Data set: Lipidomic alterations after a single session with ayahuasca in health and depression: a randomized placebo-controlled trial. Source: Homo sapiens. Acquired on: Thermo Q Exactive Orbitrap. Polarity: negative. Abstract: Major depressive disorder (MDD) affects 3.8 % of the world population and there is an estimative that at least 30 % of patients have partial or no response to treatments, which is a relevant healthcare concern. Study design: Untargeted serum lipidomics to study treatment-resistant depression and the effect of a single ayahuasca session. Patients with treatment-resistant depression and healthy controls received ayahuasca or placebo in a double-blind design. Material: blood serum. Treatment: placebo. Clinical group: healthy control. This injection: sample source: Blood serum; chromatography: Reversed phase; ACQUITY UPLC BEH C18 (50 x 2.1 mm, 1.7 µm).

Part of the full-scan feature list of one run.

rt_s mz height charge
427 146.9708 1.6e5 -
427 569.2224 1.1e5 -
427 510.3285 9.5e4 -
428 231.0873 1.0e5 -
428 163.0400 9.4e4 -
430 216.9943 2.8e5 -
431 465.3350 1.4e5 -
431 217.0178 1.2e5 -
431 241.1808 1.0e5 -
432 352.9487 1.2e5 -
433 336.8937 1.2e5 -
433 130.9922 2.1e5 -
433 217.0901 1.1e5 -
434 433.9553 1.1e5 -
435 407.2649 1.0e5 -
436 300.2626 1.2e5 -
436 140.9733 1.2e5 -
436 566.3461 1.1e5 -
436 246.9942 1.0e5 -
437 141.0628 1.0e5 -
437 233.9785 1.0e5 -
438 662.3649 1.8e5 -
439 465.2797 1.7e5 -
439 141.0245 1.3e5 -
439 372.8656 1.2e5 -
439 356.9768 9.2e4 -
440 146.9601 1.7e5 -
440 111.0200 9.5e4 -
441 385.9705 1.5e5 -
441 249.1496 9.7e4 -
442 141.0225 2.9e5 -
442 194.9280 1.1e5 -
443 142.9097 1.2e5 -
443 280.2362 1.0e5 -
443 153.0921 1.0e5 -
444 256.9194 1.5e5 -
444 216.9170 1.2e5 -
444 843.5939 1.0e5 -
445 140.9128 1.6e5 -
445 237.9505 1.0e5 -
446 159.1026 1.1e5 -
446 490.8731 1.0e5 -
446 301.1657 9.2e4 -
446 408.8702 1.3e5 -
446 163.0401 9.4e4 -
447 156.9809 1.5e5 -
447 259.1188 1.4e5 -
447 354.0136 1.1e5 -
447 159.9787 1.0e5 -
448 141.0111 2.6e5 -
448 202.0293 2.1e5 -
448 531.2836 1.8e5 -
448 157.0505 1.2e5 -
448 445.2575 2.3e5 -
448 593.2775 1.7e5 1
448 231.0873 1.2e5 -
448 255.9606 1.1e5 -
448 218.9633 9.9e4 -
449 380.0325 5.1e5 1
449 591.2797 4.9e5 -
449 513.3024 4.0e5 1
449 280.9741 3.9e5 -
449 159.9755 2.3e5 -
449 417.5486 2.3e5 -
449 510.3286 2.0e5 -
449 400.3067 1.5e5 -
449 217.0872 1.4e5 -
449 187.1339 1.3e5 -
449 104.3319 1.3e5 -
449 333.1555 1.0e5 -
449 375.2025 1.0e5 -
449 445.2425 1.0e5 -
449 168.0301 9.8e4 -
449 669.2958 9.5e4 -
450 355.0106 3.2e5 -
450 417.0892 1.6e5 -
450 382.0126 1.5e5 -
450 396.9827 1.4e5 -
450 132.9235 1.0e5 -
450 113.9262 9.9e4 -
450 641.5724 9.8e4 -
451 250.9814 5.6e5 -
451 132.8678 3.2e5 -
451 330.9559 1.5e5 -
451 417.1000 1.4e5 -
451 118.0411 1.2e5 -
451 245.1030 1.1e5 -
451 139.0070 9.8e4 -
451 252.9786 2.4e5 -
451 592.2810 1.5e5 -
451 122.0329 1.1e5 -
451 194.9280 9.3e4 -
452 217.0132 2.7e5 -
452 452.0725 1.3e5 -
452 186.1135 1.2e5 -
453 228.0454 1.8e5 -
453 140.9731 1.4e5 -
454 274.9624 1.1e5 -
455 183.0047 9.8e4 -
456 236.9530 1.2e5 -
456 249.1496 9.2e4 -
457 424.8562 9.9e4 -
458 301.1657 9.9e4 -
459 146.9597 1.5e5 -
459 146.9710 1.3e5 -
459 406.9361 1.0e5 -
460 155.1077 1.1e5 -
460 182.9885 9.7e4 -
461 385.9705 1.2e5 -
462 141.0247 1.3e5 -
462 146.9720 1.8e5 -
463 141.0225 2.7e5 -
464 168.0301 1.1e5 -
464 140.9732 1.1e5 -
464 283.1915 1.0e5 -
464 334.9928 1.0e5 -
464 217.0892 9.9e4 -
464 139.0071 9.7e4 -
464 433.9553 1.3e5 -
464 597.2553 1.1e5 -
465 217.0869 1.0e5 -
466 393.9046 1.4e5 -
466 112.0016 1.1e5 -
467 336.8938 1.3e5 -
467 217.1081 1.1e5 -
467 213.1134 9.8e4 -
467 469.8849 1.4e5 -
467 285.2073 1.0e5 -
468 146.9602 1.5e5 -
468 316.9245 1.0e5 -
469 274.9718 3.9e5 -
469 173.0454 1.1e5 -
469 161.0455 9.9e4 -
469 132.9235 1.0e5 -
470 624.2358 2.3e5 -
470 178.0954 1.0e5 -
472 352.9489 1.4e5 -
472 474.8534 1.2e5 -
472 396.1460 1.1e5 -
472 315.1810 9.7e4 -
473 141.0225 2.6e5 -
473 452.0727 1.2e5 -
474 567.2244 3.3e5 -
474 343.1762 9.9e4 -
474 301.0778 9.3e4 -
475 580.3624 2.8e5 -
475 410.1625 1.0e5 -
475 412.8957 1.3e5 -
475 246.9943 1.1e5 -
475 548.3131 1.1e5 -
475 435.8607 9.8e4 -
475 372.8653 9.6e4 -
476 329.1606 1.2e5 -
476 789.6128 1.2e5 -
476 442.8662 9.9e4 -
476 443.2433 9.7e4 -
477 465.0346 1.6e5 -
477 241.1809 1.5e5 -
477 271.1190 1.4e5 -
477 299.1498 1.2e5 -
477 387.2028 1.2e5 -
477 200.9451 1.1e5 -
478 816.5757 2.1e5 -
478 172.9539 9.8e4 -
479 141.0115 2.5e5 -
479 466.4338 1.0e5 -
479 333.1555 9.4e4 -
480 548.2576 4.3e5 1
480 341.1961 1.2e5 -
480 182.9886 1.2e5 -
480 175.0976 1.1e5 -
480 588.3069 1.1e5 -
480 275.0263 1.8e5 -
480 243.1602 1.5e5 -
480 257.1396 1.3e5 -
480 572.8048 1.2e5 -
481 467.2863 3.2e5 -
481 465.5728 2.0e5 -
481 470.2604 1.7e5 -
481 316.9242 9.8e4 -
482 845.6110 4.7e5 -
482 173.1182 1.2e5 -
483 216.9918 2.1e5 -
483 301.1655 1.9e5 -
483 294.1793 1.0e5 -
483 661.5491 1.4e5 -
483 227.1291 1.4e5 -
483 817.5787 1.2e5 -
483 215.1652 1.0e5 -
484 474.8529 1.6e5 -
484 140.9731 1.4e5 -
484 319.0336 1.3e5 -
484 599.2155 1.3e5 -
484 298.2469 1.1e5 -
484 227.0925 9.8e4 -
484 169.0170 9.3e4 -
485 684.5973 5.6e5 -
485 465.5819 2.3e5 -
485 397.3316 1.4e5 -
485 449.0987 1.4e5 -
485 257.1031 1.3e5 -
486 660.5532 2.4e5 -
486 485.2134 1.8e5 -
486 255.1239 1.3e5 -
486 116.4531 1.1e5 -
486 137.0275 4.1e5 -
486 687.5724 2.9e5 -
486 186.1136 1.6e5 -
486 168.0197 1.5e5 -
486 173.0455 1.3e5 -
486 178.0955 1.2e5 -
486 371.2078 1.1e5 -
486 359.2078 9.6e4 -
486 625.2870 9.4e4 -
487 685.6000 1.6e5 -
487 300.0812 1.4e5 -
487 259.1552 1.3e5 -
487 621.2976 1.0e5 -
487 112.0016 9.5e4 -
488 597.2176 2.8e5 1
488 417.3404 2.0e5 -
488 270.2521 1.9e5 -
488 345.1554 1.7e5 -
488 569.2226 1.7e5 -
488 532.2861 1.5e5 -
488 341.1965 1.1e5 -
488 149.0094 1.1e5 -
488 659.5503 5.7e5 -
488 141.0110 2.6e5 -
488 183.0330 1.5e5 -
488 438.2777 1.5e5 -
488 112.9823 1.2e5 -
488 224.0233 1.2e5 -
488 393.9041 1.2e5 -
488 371.1704 1.0e5 -
488 155.1077 9.5e4 -
489 202.0297 2.1e5 -
489 415.2329 1.8e5 -
489 568.2261 1.7e5 -
489 465.2439 1.6e5 -
489 597.2556 1.1e5 -
489 229.1443 1.1e5 -
489 130.9922 1.0e5 -
489 347.1715 9.2e4 -
490 842.5916 5.7e5 1
490 256.9460 1.1e5 -
490 294.1795 1.0e5 -
490 468.5520 9.3e4 -
491 126.9050 2.0e5 -
491 224.9930 1.3e5 -
491 127.0400 1.3e5 -
491 216.0043 1.3e5 -
491 453.3937 1.2e5 -
491 274.9619 9.9e4 -
491 492.2466 3.1e5 -
491 466.5769 1.2e5 -
491 503.2857 1.2e5 -
491 495.3174 1.2e5 -
491 331.1764 9.3e4 -
492 242.2207 4.5e5 -
492 267.2329 2.1e5 -
492 681.5779 1.5e5 -
492 156.9809 1.5e5 -
492 543.3200 1.5e5 -
492 157.0505 1.3e5 -
492 471.2616 1.2e5 -
492 375.2028 1.0e5 -
493 387.2744 2.4e5 -
493 465.2534 2.2e5 -
493 487.2092 1.6e5 -
493 215.1289 1.5e5 -
493 122.0329 1.4e5 -
493 159.1025 1.1e5 -
494 857.5183 3.1e5 1
494 216.9913 2.9e5 -
494 561.4514 2.1e5 -
494 588.3067 1.7e5 -
494 599.2151 1.6e5 -
494 227.0926 1.3e5 -
494 284.0302 1.3e5 -
494 246.9942 1.2e5 -
494 457.9987 1.0e5 -
494 231.0873 9.2e4 -
494 411.3483 1.8e5 -
494 259.1186 1.7e5 -
494 393.1706 1.3e5 -
494 529.2695 1.2e5 -
495 466.3443 4.1e5 -
495 465.5825 3.2e5 -
495 141.0224 3.1e5 -
495 171.0663 1.2e5 -
496 239.1288 1.7e5 -
496 159.9787 1.3e5 -
496 833.5181 3.7e5 1
496 389.0764 1.9e5 -
496 147.9629 1.8e5 -
496 387.2031 1.5e5 -
496 125.0971 1.4e5 -
496 276.9429 1.4e5 -
496 158.9889 1.2e5 -
496 378.0594 1.1e5 -
496 200.9453 9.3e4 -
497 775.6130 2.9e5 -
497 280.2363 2.1e5 -
497 327.2539 1.7e5 -
497 343.1759 1.6e5 -
497 168.0301 1.5e5 -
497 413.2210 1.3e5 -
497 434.9328 1.2e5 -
497 241.1445 1.2e5 -
497 153.0920 1.0e5 -
498 202.0295 3.0e5 -
498 447.3341 1.4e5 -
498 274.9619 1.3e5 -
498 173.0455 1.2e5 -
499 465.4305 4.3e5 -
499 173.0818 1.8e5 -
499 319.0337 1.2e5 -
499 125.0432 1.1e5 -
499 116.0799 1.1e5 -
499 438.2780 2.0e5 -
499 329.1606 1.6e5 -
499 131.0713 1.4e5 -
499 461.2395 1.2e5 -
500 365.0318 1.6e5 -
500 203.9907 1.4e5 -
500 217.0879 1.3e5 -
500 461.2773 1.2e5 -
501 141.0223 3.1e5 -
501 141.0612 1.7e5 -
501 418.9135 1.5e5 -
501 245.9971 1.3e5 -
501 396.9309 4.2e5 -
501 141.0111 2.8e5 -
501 377.0034 2.1e5 -
501 431.2276 1.7e5 -
501 213.0152 1.4e5 -
501 423.2598 1.4e5 -
501 287.0447 1.3e5 -
501 249.1496 1.1e5 -
501 221.0664 1.1e5 -
502 300.0806 1.9e5 -
502 883.5342 1.5e5 -
502 687.5425 1.5e5 -
502 676.2930 1.1e5 -
503 446.2605 1.9e5 -
503 301.1653 1.7e5 -
503 517.2799 1.6e5 -
503 268.9013 1.4e5 -
503 357.1917 1.4e5 -
503 669.5774 1.1e5 -
504 537.4872 2.2e5 -
504 330.8927 1.7e5 -
504 517.3016 1.5e5 -
504 203.0293 1.5e5 -
504 225.1494 1.2e5 -
504 137.0274 4.5e5 -
504 647.5109 3.3e5 -
504 789.6121 1.9e5 -
504 113.0609 1.8e5 -
504 393.2673 1.7e5 -
504 459.2608 1.7e5 -
504 126.9871 1.4e5 -
505 216.9917 3.4e5 -
505 242.1762 2.7e5 -
505 257.2397 2.2e5 -
505 345.1555 2.1e5 -
505 717.4616 2.0e5 -
505 140.9719 1.7e5 -
505 561.3253 1.4e5 -
505 408.2865 1.3e5 -
505 209.0043 1.3e5 -
505 182.9885 1.2e5 -
506 859.5337 2.2e5 -
506 433.3162 1.9e5 -
506 568.3625 1.7e5 -
506 664.3211 1.6e5 -
506 441.0179 1.5e5 -
507 565.2677 3.2e5 -
507 211.1339 2.5e5 -
507 229.1079 1.7e5 -
507 449.0991 1.3e5 -
507 215.1652 1.0e5 -
507 224.0232 2.2e5 -
507 525.2500 2.2e5 -
507 141.0614 1.9e5 -
507 194.9886 1.6e5 -
507 173.0818 1.6e5 -
507 675.5421 1.4e5 -
508 437.2765 5.4e5 -
508 465.5741 5.2e5 1
508 563.2345 3.0e5 -
508 434.9323 2.0e5 -
508 509.3334 1.7e5 -
508 315.1808 1.6e5 -
508 112.9823 1.6e5 -
508 301.0772 1.6e5 -
508 376.2960 1.3e5 -
509 141.0224 3.4e5 -
509 522.2384 2.8e5 -
